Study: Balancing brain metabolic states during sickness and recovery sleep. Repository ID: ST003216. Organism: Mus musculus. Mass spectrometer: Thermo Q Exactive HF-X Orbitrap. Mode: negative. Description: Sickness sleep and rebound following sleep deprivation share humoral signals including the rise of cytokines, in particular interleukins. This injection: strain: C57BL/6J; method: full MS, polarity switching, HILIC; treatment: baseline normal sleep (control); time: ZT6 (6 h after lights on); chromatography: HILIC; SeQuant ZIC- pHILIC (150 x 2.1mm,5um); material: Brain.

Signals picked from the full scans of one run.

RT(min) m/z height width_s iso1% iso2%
2.93 227.1048 2.8e5 10 - -
2.93 67.0301 2.8e5 13 - -
2.93 138.0307 2.8e5 9 - -
2.93 243.0999 2.7e5 7 - -
2.93 152.0464 2.7e5 10 - -
2.93 151.0623 2.6e5 9 - -
2.93 142.0409 2.6e5 11 - -
2.93 94.0410 2.6e5 12 - -
2.93 147.0311 2.6e5 9 - -
2.93 150.0307 2.5e5 10 - -
2.93 211.0736 2.5e5 10 - -
2.93 110.0246 2.5e5 26 - -
2.93 199.0736 2.4e5 12 - -
2.93 169.0518 2.4e5 11 - -
2.93 174.0671 2.3e5 9 - -
2.93 80.0254 2.2e5 17 - -
2.93 164.0464 2.2e5 10 - -
2.93 214.0734 2.2e5 14 - -
2.93 289.1655 2.0e5 7 - -
2.93 94.0046 2.0e5 14 - -
2.93 137.0467 1.9e5 10 - -
2.93 215.1048 1.9e5 9 - -
2.93 127.0511 1.9e5 11 - -
2.93 176.0828 1.9e5 12 - -
2.93 203.0938 1.9e5 9 - -
2.93 230.1046 1.9e5 13 - -
2.93 176.0576 1.8e5 12 - -
2.93 166.0618 1.8e5 12 - -
2.93 112.0403 1.8e5 42 - -
2.93 252.1002 1.8e5 12 - -
2.93 224.0934 1.8e5 6 - -
2.93 119.0361 1.8e5 11 - -
2.93 200.0577 1.8e5 11 - -
2.93 218.1046 1.8e5 10 - -
2.93 149.0831 1.8e5 18 - -
2.93 110.0722 1.7e5 6 - -
2.93 139.0511 1.7e5 20 - -
2.93 189.0893 1.7e5 18 - -
2.93 191.0573 1.7e5 11 - -
2.93 146.0470 1.6e5 11 - -
2.93 177.0416 1.6e5 11 - -
2.93 179.0937 1.6e5 11 - -
2.93 178.0620 1.5e5 18 - -
2.93 164.0577 1.5e5 12 - -
2.93 176.0940 1.5e5 19 - -
2.93 178.0731 1.4e5 16 - -
2.93 251.1048 1.4e5 9 - -
2.93 151.0511 1.4e5 18 - -
2.93 266.1157 1.4e5 10 - -
2.93 241.0841 1.4e5 11 - -
2.93 229.0842 1.4e5 12 - -
2.95 117.0556 3.7e6 4 - -
2.95 143.0348 3.4e6 4 - -
2.95 87.0087 3.4e6 4 - -
2.95 192.0698 2.5e6 4 5 -
2.95 84.9511 2.4e6 4 - -
2.95 359.0301 2.1e6 4 - -
2.95 137.0355 1.5e6 4 - -
2.95 329.0195 1.5e6 4 - -
2.95 129.0556 1.2e6 7 - -
2.95 226.1083 1.2e6 4 - -
2.95 170.0821 9.1e5 4 - -
2.95 99.0087 9.0e5 4 - -
2.95 122.0722 5.9e5 4 - -
2.95 133.0869 5.7e5 4 - -
2.95 233.1029 5.3e5 3 - -
2.95 115.0504 5.0e5 4 - -
2.95 99.0451 4.5e5 6 - -
2.95 131.0348 4.0e5 19 - -
2.95 100.0403 3.3e5 45 - -
2.95 316.1398 3.1e5 4 - -
2.95 93.0457 3.0e5 4 - -
2.95 223.1087 2.8e5 4 - -
2.95 201.0774 2.6e5 6 - -
2.95 236.1056 2.5e5 6 - -
2.95 159.1025 2.1e5 6 - -
2.95 308.0539 2.0e5 4 - -
2.95 215.0925 1.9e5 9 - -
2.95 187.0977 1.9e5 9 - -
2.95 141.0556 1.9e5 15 - -
2.95 185.0454 1.8e5 10 - -
2.95 122.0246 1.8e5 11 - -
2.95 199.0974 1.5e5 33 - -
2.95 207.0880 1.4e5 11 - -
2.97 73.0294 3.5e6 45 3 -
2.97 275.0885 1.9e6 3 - -
2.97 115.0399 1.7e6 54 - -
2.97 111.0199 1.3e6 6 - -
2.97 66.0097 6.5e5 11 - -
2.97 311.6538 6.2e5 3 - -
2.97 103.9988 3.3e5 7 - -
2.97 161.0469 2.8e5 5 - -
2.97 401.1217 2.7e5 3 - -
2.97 113.0355 2.4e5 14 - -
2.97 88.0039 2.1e5 42 - -
2.97 112.0151 2.0e5 15 - -
2.97 157.0617 1.8e5 10 - -
2.97 145.0869 1.7e5 11 - -
2.97 126.0671 1.6e5 20 - -
2.97 155.0712 1.5e5 81 - -
2.99 247.1185 5.4e5 6 - -
3.01 91.0300 8.4e5 3 - -
3.01 147.0675 5.0e5 5 - -
3.04 84.0090 1.1e6 26 - -
3.06 139.0164 1.4e5 11 - -
3.10 138.0195 3.1e6 15 - -
3.10 143.1076 2.9e6 21 - -
3.10 94.9901 2.0e5 11 - -
3.12 93.0345 3.2e6 21 - -
3.12 174.9565 1.8e5 35 - -
3.14 121.0293 3.8e6 11 - -
3.18 163.0623 2.0e5 7 - -
3.21 93.0345 3.4e6 6 - -
3.21 129.0920 2.3e6 33 - -
3.25 76.9699 5.1e5 70 - -
3.27 138.0195 3.2e6 11 - -
3.27 143.1076 3.0e6 11 - -
3.29 121.0294 3.7e6 9 - -
3.29 353.1452 7.4e5 10 15 -
3.33 273.0761 3.6e5 14 - -
3.35 94.9900 1.9e5 10 - -
3.37 107.0362 2.9e6 5 - -
3.37 109.0406 2.0e6 5 - -
3.37 132.0566 1.9e6 5 - -
3.37 121.0518 1.2e6 5 - -
3.37 163.0625 1.1e6 7 - -
3.37 145.0518 1.0e6 5 - -
3.37 148.0515 9.9e5 5 - -
3.37 134.0359 8.8e5 5 - -
3.37 133.0518 8.4e5 5 - -
3.37 131.0361 7.6e5 8 - -
3.37 171.0668 7.1e5 5 - -
3.37 91.0300 7.1e5 16 - -
3.37 120.0566 6.7e5 5 - -
3.37 136.0515 6.5e5 5 - -
3.37 147.0675 5.8e5 5 - -
3.37 157.0512 5.8e5 5 - -
3.37 175.0624 5.7e5 7 - -
3.37 122.0358 5.3e5 5 - -
3.37 118.0409 5.2e5 5 - -
3.37 130.0409 5.2e5 5 - -
3.37 159.0668 4.9e5 5 - -
3.37 177.0780 4.9e5 7 - -
3.37 150.0671 4.8e5 5 - -
3.37 186.0784 4.4e5 9 - -
3.37 149.0467 4.1e5 3 - -
3.37 162.0672 3.5e5 6 - -
3.37 189.0778 3.4e5 6 - -
3.37 105.0457 3.3e5 5 - -
3.37 135.0672 3.3e5 5 - -
3.37 146.0722 3.3e5 9 - -
3.37 173.0827 3.2e5 5 - -
3.37 108.0202 3.0e5 8 - -
3.37 134.0722 2.8e5 9 - -
3.37 144.0565 2.6e5 9 - -
3.37 161.0461 2.6e5 5 - -
3.37 161.0831 2.0e5 10 - -
3.37 108.0566 2.0e5 7 - -
3.37 152.0464 1.8e5 10 - -
3.37 183.0671 1.4e5 7 - -
3.37 123.0674 1.4e5 8 - -
3.42 255.2329 3.3e6 15 - -
3.46 89.0244 3.7e6 27 3 -
3.46 121.0294 3.7e6 16 - -
3.46 138.0195 3.3e6 14 - -
3.46 143.1076 3.0e6 14 - -
3.46 129.0920 2.4e6 15 - -
3.46 73.0294 1.9e6 17 - -
3.46 84.0090 1.1e6 17 - -
3.50 132.0566 1.1e6 5 - -
3.50 157.0520 3.2e5 7 - -
3.50 175.0624 3.1e5 6 - -
3.50 159.0676 3.1e5 9 - -
3.50 146.0722 2.0e5 6 - -
3.54 377.0407 5.7e5 18 13 -
3.56 83.0250 7.2e5 5 - -
3.58 121.0294 3.8e6 8 - -
3.58 85.0294 7.7e5 31 - -
3.65 106.0409 2.6e6 8 - -
3.67 138.0195 3.3e6 15 - -
3.67 116.9284 3.3e6 62 - -
3.67 255.2329 3.3e6 9 - -
3.67 283.2641 2.9e6 17 - -
3.67 84.0090 1.2e6 41 - -
3.67 272.8831 3.3e5 59 - -
3.69 143.1076 3.0e6 15 - -
3.69 223.1186 4.2e5 13 11 -
3.69 174.9566 2.5e5 8 - -
3.71 83.0250 1.3e6 7 - -
3.71 82.0410 5.4e5 11 - -
3.71 68.0141 2.4e5 8 - -
3.71 138.0671 2.2e5 10 - -
3.71 95.0250 2.1e5 32 - -
3.71 118.0409 1.9e5 15 - -
3.71 147.0675 1.8e5 8 - -
3.71 125.0243 1.6e5 31 - -
3.71 76.9880 1.4e5 9 - -
3.77 83.0251 9.7e5 9 - -
3.77 147.0676 1.4e5 9 - -
3.78 163.0625 3.4e5 10 - -
